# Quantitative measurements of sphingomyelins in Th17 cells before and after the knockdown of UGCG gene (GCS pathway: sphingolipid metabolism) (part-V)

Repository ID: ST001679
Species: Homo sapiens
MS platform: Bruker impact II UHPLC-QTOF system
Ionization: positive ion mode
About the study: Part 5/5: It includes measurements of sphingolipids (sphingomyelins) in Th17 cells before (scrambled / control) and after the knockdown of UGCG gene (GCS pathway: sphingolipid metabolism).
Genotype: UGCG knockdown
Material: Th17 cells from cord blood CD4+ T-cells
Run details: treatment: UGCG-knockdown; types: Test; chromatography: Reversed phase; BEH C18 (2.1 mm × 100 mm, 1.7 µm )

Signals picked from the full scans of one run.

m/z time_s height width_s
994.710 421 8.3e2 3
972.725 421 3.4e3 4
954.716 421 1.4e3 4
830.354 421 8.8e2 3
258.276 421 8.6e2 25
838.623 421 8.1e2 5
749.542 421 7.4e2 7
804.606 422 8.7e2 72
795.631 422 8.2e2 4
685.513 422 2.9e3 4
701.508 422 2.6e3 12
664.583 422 2.1e3 4
727.523 422 2.0e3 9
669.538 422 1.9e3 5
709.479 423 9.0e2 3
537.525 423 7.8e2 6
753.540 423 1.1e3 8
425.396 423 1.0e3 4
792.564 423 8.3e2 42
732.583 424 4.1e3 9
747.550 424 2.4e3 9
726.619 424 9.6e2 14
966.217 424 1.9e3 4
589.401 424 1.6e3 5
812.609 424 8.2e2 4
873.262 425 3.3e3 4
602.569 425 2.7e3 5
946.711 425 1.7e3 4
333.297 425 8.2e2 3
591.403 425 8.0e2 2
628.597 425 2.6e3 4
668.591 425 2.4e3 5
814.599 425 1.7e3 8
684.565 425 1.4e3 5
711.530 425 9.4e2 13
708.504 425 7.6e2 6
708.530 426 1.1e3 10
646.609 426 1.1e3 5
816.569 426 7.6e2 4
706.572 426 4.9e3 4
797.623 426 1.1e3 7
816.295 426 7.5e2 3
787.581 427 1.7e3 10
398.338 427 1.6e3 5
623.453 427 4.3e3 8
851.635 427 3.3e3 4
875.601 427 2.6e3 4
903.648 427 1.3e3 5
275.256 427 9.4e2 123
779.562 427 9.0e2 17
704.512 427 7.9e2 10
637.492 428 2.8e3 4
715.528 428 1.7e3 23
529.458 428 1.5e3 6
447.343 428 9.6e2 28
595.411 428 7.7e2 3
761.569 428 3.0e3 11
745.590 428 1.5e3 10
398.840 428 1.2e3 4
582.424 428 1.2e3 11
520.505 428 1.1e3 8
771.608 428 7.9e2 5
642.570 428 7.9e2 11
609.378 428 7.6e2 24
409.379 428 7.6e2 3
792.667 429 4.3e3 5
685.514 429 2.1e3 4
832.658 429 1.9e3 5
669.538 429 1.2e3 4
740.636 429 1.2e3 10
616.561 429 1.1e3 5
595.389 429 7.9e2 3
774.596 429 3.2e3 5
810.677 429 2.9e3 4
775.664 429 2.2e3 6
664.583 429 1.6e3 4
610.464 429 9.9e2 7
848.632 429 9.2e2 4
670.542 429 8.9e2 3
664.619 429 8.9e2 4
485.299 429 8.2e2 11
681.517 430 1.3e3 8
576.568 430 1.1e3 4
593.486 430 8.0e2 4
751.544 430 7.6e2 5
701.542 430 1.0e3 6
1114.341 430 1.0e3 3
621.461 431 3.5e3 5
609.459 431 2.2e3 7
717.518 431 1.9e3 6
605.487 431 1.3e3 6
800.612 431 1.2e3 8
288.217 431 8.4e2 48
214.892 431 9.4e2 12
771.635 431 9.2e2 4
385.331 432 2.5e3 6
748.580 432 2.2e3 15
825.619 432 1.9e3 4
849.587 432 1.1e3 6
877.633 432 1.0e3 7
